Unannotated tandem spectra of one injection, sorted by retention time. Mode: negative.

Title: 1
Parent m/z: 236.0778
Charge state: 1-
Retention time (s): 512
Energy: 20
mz	rel_int [%]
48.9763	23
57.0122	11
65.0517	9
79.9400	35
79.9586	7
114.0409	12
132.0461	100
172.1261	16
173.9953	23
177.0891	19
196.1181	8
198.2016	9
200.1953	5
227.9340	7
$$$$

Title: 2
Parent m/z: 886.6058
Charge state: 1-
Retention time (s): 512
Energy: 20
mz	rel_int [%]
55.9156	1
61.9888	1
116.9715	3
141.0148	2
224.9937	1
236.0306	1
246.9217	1
380.3008	1
395.4800	1
403.2505	1
407.2592	1
437.8648	1
877.2712	2
886.6079	100
$$$$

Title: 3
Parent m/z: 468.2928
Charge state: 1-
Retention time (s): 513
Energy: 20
mz	rel_int [%]
59.0138	78
60.0163	6
61.9883	83
98.9738	6
112.9853	6
141.0173	26
183.0042	15
222.9917	6
345.7464	7
353.2462	8
386.9366	6
407.2800	12
408.2846	100
430.1171	9
$$$$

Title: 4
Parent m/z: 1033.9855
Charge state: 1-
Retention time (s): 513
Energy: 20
mz	rel_int [%]
68.9947	7
112.9851	100
1033.9857	4
$$$$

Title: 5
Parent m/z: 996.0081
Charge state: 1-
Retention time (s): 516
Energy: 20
mz	rel_int [%]
111.0072	31
341.9349	17
357.9348	27
469.9427	52
559.4088	14
565.9619	17
581.9565	100
603.9112	15
603.9601	46
693.9720	23
752.6155	23
805.9833	66
827.9810	15
838.7719	18
$$$$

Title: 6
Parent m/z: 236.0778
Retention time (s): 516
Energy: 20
mz	rel_int [%]
48.9750	15
61.9231	11
63.9625	10
79.9380	54
80.0517	13
114.0410	12
118.8745	10
122.0511	13
132.0465	100
166.1259	32
190.8303	11
216.9053	16
$$$$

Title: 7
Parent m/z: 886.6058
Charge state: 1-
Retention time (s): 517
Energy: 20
mz	rel_int [%]
141.0182	8
168.9713	2
372.1583	2
435.7208	2
443.9492	4
522.0654	2
545.2817	2
603.0148	2
693.0399	3
705.6479	2
708.4539	2
769.9221	4
804.8758	5
886.6072	100
$$$$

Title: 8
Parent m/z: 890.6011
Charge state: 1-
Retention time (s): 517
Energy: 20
mz	rel_int [%]
119.0338	2
122.9593	2
310.2603	2
353.3259	4
599.6942	2
640.6271	3
683.1217	2
719.3576	3
748.8256	2
778.4155	2
831.8950	3
837.8491	2
851.2754	3
890.6002	100
$$$$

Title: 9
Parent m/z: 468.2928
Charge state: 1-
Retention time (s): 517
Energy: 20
mz	rel_int [%]
59.0137	46
60.0183	17
61.9886	100
72.0376	8
141.0170	75
158.0814	7
161.9914	6
183.0070	7
215.8456	9
219.0293	8
256.2304	6
304.9398	8
335.7170	5
408.2835	58
$$$$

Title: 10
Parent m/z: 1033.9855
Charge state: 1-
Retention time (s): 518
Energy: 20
mz	rel_int [%]
112.9856	100
$$$$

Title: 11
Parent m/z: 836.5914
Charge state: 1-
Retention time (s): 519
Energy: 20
mz	rel_int [%]
78.9470	2
122.9701	2
283.2635	5
354.0693	2
419.2485	3
427.0814	2
464.3983	2
489.0125	2
702.5046	2
749.5088	7
750.5101	2
766.1102	2
771.7351	2
836.5903	100
$$$$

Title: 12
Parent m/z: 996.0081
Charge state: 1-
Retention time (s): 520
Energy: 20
mz	rel_int [%]
141.0178	27
143.9922	20
176.9598	20
245.9137	20
341.9341	24
357.9299	74
379.9352	36
469.9451	100
550.5609	21
581.9595	95
603.9528	61
693.9734	44
805.9833	82
996.0153	24
$$$$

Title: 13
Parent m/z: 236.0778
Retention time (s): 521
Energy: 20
mz	rel_int [%]
48.9760	57
55.9883	10
57.9766	40
79.9381	71
79.9568	32
80.0345	17
111.0257	17
120.1168	30
123.9633	12
132.0482	100
134.0617	21
163.8701	17
183.8824	14
216.9068	56
$$$$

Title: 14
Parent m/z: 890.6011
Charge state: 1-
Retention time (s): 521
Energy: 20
mz	rel_int [%]
92.0602	1
122.9671	2
143.9880	2
152.9922	2
154.9813	2
308.0547	2
339.1400	1
422.2015	2
455.0735	2
580.4048	1
786.7221	1
805.2119	2
850.5917	2
890.6019	100
$$$$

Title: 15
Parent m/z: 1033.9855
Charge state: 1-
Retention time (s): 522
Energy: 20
mz	rel_int [%]
68.9959	6
112.9852	100
$$$$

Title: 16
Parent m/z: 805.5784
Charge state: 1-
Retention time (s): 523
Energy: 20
mz	rel_int [%]
61.9886	100
805.5789	12
$$$$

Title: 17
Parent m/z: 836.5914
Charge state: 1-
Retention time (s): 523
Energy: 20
mz	rel_int [%]
59.0158	1
241.9591	1
421.2680	1
421.9191	1
425.1229	1
651.5532	1
653.9152	1
656.9639	1
749.5023	1
750.5096	1
762.9077	1
816.5713	1
819.8614	1
836.5919	100
$$$$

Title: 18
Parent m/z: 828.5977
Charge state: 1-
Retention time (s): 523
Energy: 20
mz	rel_int [%]
65.0015	7
84.0108	16
85.0075	100
210.2072	4
742.5826	4
743.5872	5
750.5698	5
768.5813	26
769.5798	5
770.5766	7
788.5843	7
808.5444	5
808.5886	5
$$$$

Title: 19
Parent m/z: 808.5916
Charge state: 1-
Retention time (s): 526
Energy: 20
mz	rel_int [%]
61.9885	18
65.9827	7
153.9235	7
229.8993	5
394.1757	8
712.7741	6
742.5788	9
750.5732	36
768.5806	100
769.5825	15
770.3766	7
770.5743	32
788.5847	13
808.5835	18
$$$$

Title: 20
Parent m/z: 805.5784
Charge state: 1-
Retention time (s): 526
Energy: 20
mz	rel_int [%]
61.9886	100
805.5783	11
$$$$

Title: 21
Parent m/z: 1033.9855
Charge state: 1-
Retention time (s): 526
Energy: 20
mz	rel_int [%]
68.9959	6
112.9855	100
$$$$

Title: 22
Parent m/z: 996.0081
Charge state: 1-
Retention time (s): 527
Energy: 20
mz	rel_int [%]
149.8465	18
175.7835	21
238.1167	17
336.8874	11
351.8757	11
357.9303	71
469.9431	49
581.9581	100
603.9602	40
627.9985	12
687.0432	11
693.9661	43
789.9905	12
805.9885	62
$$$$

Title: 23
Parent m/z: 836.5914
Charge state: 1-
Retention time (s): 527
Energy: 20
mz	rel_int [%]
78.9594	1
154.1217	1
184.0984	2
255.2362	2
331.2681	1
359.1617	2
367.1812	2
637.4981	1
651.7310	1
684.5245	4
740.6420	1
749.5204	1
750.5196	1
836.5923	100
$$$$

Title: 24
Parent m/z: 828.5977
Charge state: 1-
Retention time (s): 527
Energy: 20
mz	rel_int [%]
65.0014	13
84.0108	12
85.0069	100
742.5816	14
743.5944	4
750.5711	5
768.5772	25
770.5745	4
788.5933	6
789.5810	4
$$$$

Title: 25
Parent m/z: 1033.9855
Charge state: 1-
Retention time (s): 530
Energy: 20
mz	rel_int [%]
68.9959	12
112.9855	100
$$$$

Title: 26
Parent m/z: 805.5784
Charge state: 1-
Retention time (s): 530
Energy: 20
mz	rel_int [%]
61.9884	100
641.9664	5
785.5347	7
805.5800	28
$$$$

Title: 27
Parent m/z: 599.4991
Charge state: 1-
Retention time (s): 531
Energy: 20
mz	rel_int [%]
61.9886	100
$$$$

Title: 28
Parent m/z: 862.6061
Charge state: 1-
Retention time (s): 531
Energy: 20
mz	rel_int [%]
61.9863	3
142.0183	2
222.8053	3
325.1812	6
419.2553	1
483.1746	2
489.6738	2
507.5902	2
556.9807	2
594.7922	2
638.6854	1
751.2336	2
819.6631	1
862.6072	100
$$$$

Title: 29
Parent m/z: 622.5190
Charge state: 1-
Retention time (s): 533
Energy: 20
mz	rel_int [%]
65.0018	7
84.0114	10
85.0080	100
$$$$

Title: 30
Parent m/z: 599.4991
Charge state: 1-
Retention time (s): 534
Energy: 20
mz	rel_int [%]
61.9886	100
$$$$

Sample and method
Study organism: Mesocricetus auratus
Mass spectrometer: Agilent 6545 QTOF
Preparation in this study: Right brain hemisphere snap-frozen, lipids extracted at CEMBIO; reversed-phase UHPLC (Poroshell 120 EC-C18) with Agilent 6545 QTOF-MS, positive and negative ESI, iterative MS/MS.
This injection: material: Brain; chromatography: Reversed phase; Agilent InfinityLab Poroshell 120 EC-C18 (100 x 3mm,2.7um)
Dataset: Advanced Lipidomics Using UHPLC-ESI-QTOF-MS/MS Reveals Novel Lipids in Hibernating Syrian Hamsters
Accession: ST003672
